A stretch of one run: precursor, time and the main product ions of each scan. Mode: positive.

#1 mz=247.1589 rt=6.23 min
187.9827 Th / 5
181.9733 Th / 5
162.9103 Th / 7
148.0892 Th / 5
131.0065 Th / 6
125.0834 Th / 3
124.0881 Th / 100
107.9667 Th / 6
80.9484 Th / 7

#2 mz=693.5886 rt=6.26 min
677.5838 Th / 47
676.6091 Th / 58
675.6064 Th / 100
671.9194 Th / 31
648.6006 Th / 32
645.4227 Th / 22
640.3702 Th / 25
596.2838 Th / 27
592.5225 Th / 25
576.1601 Th / 23
575.4824 Th / 27
573.3734 Th / 29
572.0464 Th / 24
556.1285 Th / 22
553.3939 Th / 27
544.9875 Th / 31
525.0037 Th / 22
497.0205 Th / 25
479.6652 Th / 30
464.8205 Th / 57
441.2236 Th / 36
435.7914 Th / 24
402.2123 Th / 30
400.7810 Th / 27
369.2244 Th / 30
344.7738 Th / 25
343.0792 Th / 24
315.9100 Th / 24
270.1476 Th / 29
252.1267 Th / 25
250.1461 Th / 26
235.1395 Th / 29
230.9266 Th / 34
196.8524 Th / 39
158.9626 Th / 25
123.0788 Th / 25

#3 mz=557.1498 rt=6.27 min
540.9741 Th / 70
533.3702 Th / 63
522.3413 Th / 67
518.9827 Th / 83
497.3981 Th / 54
495.0219 Th / 54
482.7636 Th / 61
445.8592 Th / 61
437.1904 Th / 67
406.1212 Th / 50
400.7448 Th / 65
394.7561 Th / 43
381.2729 Th / 76
359.0533 Th / 46
357.1583 Th / 43
344.9846 Th / 59
342.7704 Th / 83
336.8322 Th / 50
331.2284 Th / 43
327.8311 Th / 39
322.1704 Th / 52
297.1057 Th / 48
292.8259 Th / 48
288.8039 Th / 39
278.0561 Th / 61
272.1671 Th / 91
256.8280 Th / 74
190.9058 Th / 100
167.0585 Th / 57

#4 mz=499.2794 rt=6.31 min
499.2792 Th / 100
497.4737 Th / 11
497.3794 Th / 38
497.2683 Th / 32
497.1613 Th / 16
496.8329 Th / 23
495.9576 Th / 9
491.8114 Th / 11
484.2780 Th / 10
480.7419 Th / 10
477.9304 Th / 9
475.3965 Th / 28
442.2882 Th / 8
441.3170 Th / 16
438.9471 Th / 9
435.0226 Th / 9
419.2271 Th / 9
385.7903 Th / 9
385.1752 Th / 12
381.3139 Th / 19
381.2968 Th / 17
353.2665 Th / 9
333.0109 Th / 13
329.8502 Th / 9
301.1401 Th / 9
256.8124 Th / 9
208.8947 Th / 9
196.8644 Th / 15
195.1039 Th / 10
165.9258 Th / 30
138.9063 Th / 8
123.1176 Th / 9
107.9651 Th / 24
96.9225 Th / 11
82.9468 Th / 19
80.9504 Th / 36

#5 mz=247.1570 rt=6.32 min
206.1313 Th / 15
201.1133 Th / 7
189.1107 Th / 10
148.0854 Th / 6
147.9522 Th / 8
125.0908 Th / 20
124.0866 Th / 100
107.9674 Th / 6
80.9475 Th / 6

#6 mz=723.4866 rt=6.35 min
723.4927 Th / 2
687.4313 Th / 7
686.4391 Th / 40
685.4354 Th / 100
685.3217 Th / 3
668.6353 Th / 3
665.4602 Th / 6
664.4498 Th / 17
663.4490 Th / 30
659.3912 Th / 2
643.4421 Th / 3
634.9489 Th / 3
608.4256 Th / 2
608.3641 Th / 3
607.3892 Th / 25
554.7446 Th / 3
554.3112 Th / 3
554.0121 Th / 2
552.3247 Th / 11
551.3335 Th / 8
514.3887 Th / 3
513.2737 Th / 2
495.7328 Th / 2
495.2659 Th / 6
468.1738 Th / 2
444.7723 Th / 3
440.7735 Th / 3
437.1956 Th / 3
430.0307 Th / 3
399.8159 Th / 2
384.1638 Th / 3
382.3000 Th / 3
301.1239 Th / 3
263.1245 Th / 2
256.8318 Th / 3
159.0433 Th / 4

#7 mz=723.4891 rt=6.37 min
719.7174 Th / 2
704.4750 Th / 3
687.8409 Th / 2
687.4172 Th / 3
686.4376 Th / 46
686.2083 Th / 2
685.4350 Th / 100
666.4617 Th / 4
666.4109 Th / 3
665.4538 Th / 7
664.4539 Th / 15
663.4546 Th / 28
646.7682 Th / 2
608.3699 Th / 5
607.3859 Th / 18
577.1375 Th / 3
555.3646 Th / 2
553.3257 Th / 3
552.3463 Th / 6
551.3323 Th / 21
499.3429 Th / 3
496.2233 Th / 3
495.2643 Th / 15
475.6581 Th / 2
452.3398 Th / 2
439.2026 Th / 5
426.3114 Th / 3
411.7669 Th / 3
398.7800 Th / 2
388.7136 Th / 2
383.1489 Th / 4
346.7837 Th / 2
286.0963 Th / 2
189.0599 Th / 2
173.0739 Th / 2
101.0589 Th / 2

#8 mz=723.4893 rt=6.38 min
721.1918 Th / 2
688.8655 Th / 2
687.4418 Th / 8
686.4406 Th / 36
685.4407 Th / 100
685.3694 Th / 3
684.8565 Th / 2
665.4842 Th / 3
665.4081 Th / 2
664.4528 Th / 23
663.4549 Th / 44
663.3940 Th / 3
647.7795 Th / 2
637.4052 Th / 1
608.3870 Th / 10
607.3972 Th / 22
555.4536 Th / 1
553.3181 Th / 1
552.3332 Th / 4
551.3265 Th / 17
530.4338 Th / 2
525.4136 Th / 1
496.2602 Th / 2
495.2615 Th / 9
440.1997 Th / 2
439.2015 Th / 8
435.8604 Th / 1
429.0110 Th / 1
395.7740 Th / 1
384.1485 Th / 1
383.1423 Th / 1
361.1412 Th / 2
295.0355 Th / 2
231.0513 Th / 2
195.1045 Th / 1
140.0711 Th / 2

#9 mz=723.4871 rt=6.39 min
687.4375 Th / 4
686.4394 Th / 33
685.6420 Th / 1
685.4367 Th / 100
671.3776 Th / 1
665.4666 Th / 3
664.4581 Th / 12
663.4557 Th / 39
663.3530 Th / 2
609.3979 Th / 1
608.3980 Th / 7
607.3895 Th / 10
607.3235 Th / 1
587.0847 Th / 1
560.3590 Th / 1
554.3466 Th / 1
552.3359 Th / 4
551.3261 Th / 6
496.2665 Th / 1
495.2630 Th / 3
440.1978 Th / 1
439.1990 Th / 4
392.1244 Th / 1
384.1385 Th / 1
383.1525 Th / 2
278.9191 Th / 1
257.9543 Th / 1

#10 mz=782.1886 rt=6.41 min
782.1891 Th / 100
778.7026 Th / 11
778.4343 Th / 8
739.3941 Th / 12
690.4354 Th / 10
686.1682 Th / 8
664.4568 Th / 8
663.4659 Th / 22
615.6265 Th / 9
598.6714 Th / 10
541.4166 Th / 9
506.1016 Th / 8
495.2850 Th / 11
492.1167 Th / 7
470.3283 Th / 10
451.1638 Th / 9
450.6760 Th / 8
429.1030 Th / 15
385.7500 Th / 7
384.7758 Th / 10
377.0022 Th / 12
374.0995 Th / 7
367.8215 Th / 7
357.0679 Th / 27
348.3256 Th / 17
344.0252 Th / 10
310.0797 Th / 9
284.9140 Th / 12
229.1155 Th / 7
221.0658 Th / 7
207.0321 Th / 12
167.0553 Th / 10
125.0717 Th / 8
124.0882 Th / 19
116.0825 Th / 9
80.9487 Th / 13

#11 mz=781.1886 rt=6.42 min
781.1869 Th / 100
778.2242 Th / 2
762.3678 Th / 2
743.1815 Th / 2
741.6404 Th / 2
671.8069 Th / 2
613.0114 Th / 2
596.1548 Th / 2
559.5226 Th / 2
519.1394 Th / 2
506.0989 Th / 3
505.1209 Th / 2
505.0945 Th / 2
447.1152 Th / 2
446.1191 Th / 6
431.0833 Th / 2
430.0862 Th / 2
429.0967 Th / 3
374.0990 Th / 3
373.1016 Th / 9
372.1052 Th / 8
371.0987 Th / 3
361.0352 Th / 2
359.0362 Th / 2
358.0690 Th / 2
357.0741 Th / 5
356.0730 Th / 4
355.0708 Th / 2
301.0602 Th / 5
299.0600 Th / 4
297.0831 Th / 2
269.9809 Th / 2
267.0000 Th / 6
226.0651 Th / 2
223.0605 Th / 3
124.0868 Th / 3

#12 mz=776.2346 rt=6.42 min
741.1822 Th / 9
558.9154 Th / 9
521.3298 Th / 11
503.1014 Th / 27
447.1061 Th / 19
446.1128 Th / 26
445.1190 Th / 45
431.0800 Th / 13
430.0812 Th / 21
429.0898 Th / 59
415.0486 Th / 13
374.0994 Th / 11
373.1059 Th / 27
372.0994 Th / 32
371.1017 Th / 100
369.1239 Th / 9
361.0218 Th / 25
359.0294 Th / 35
357.0675 Th / 21
356.0698 Th / 31
355.7858 Th / 10
355.0689 Th / 97
341.0140 Th / 19
299.0576 Th / 33
297.0805 Th / 32
286.0154 Th / 13
285.0120 Th / 17
281.0515 Th / 15
268.9932 Th / 11
266.8525 Th / 8
265.0168 Th / 10
227.0423 Th / 13
225.0405 Th / 10
223.0605 Th / 30
222.9831 Th / 9
115.9642 Th / 9

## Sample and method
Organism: Homo sapiens
MS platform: maXis
Preparation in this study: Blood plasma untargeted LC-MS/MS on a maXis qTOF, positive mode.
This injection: material: blood plasma; clinical group: after antibiotics; treatment: probe drugs (omeprazole, dextromethorphan, caffeine, midazolam); time: 120 min after dosing; method: LC-MS/MS positive mode maXis
Dataset: INN - Drug Metabolism Blood
Tags: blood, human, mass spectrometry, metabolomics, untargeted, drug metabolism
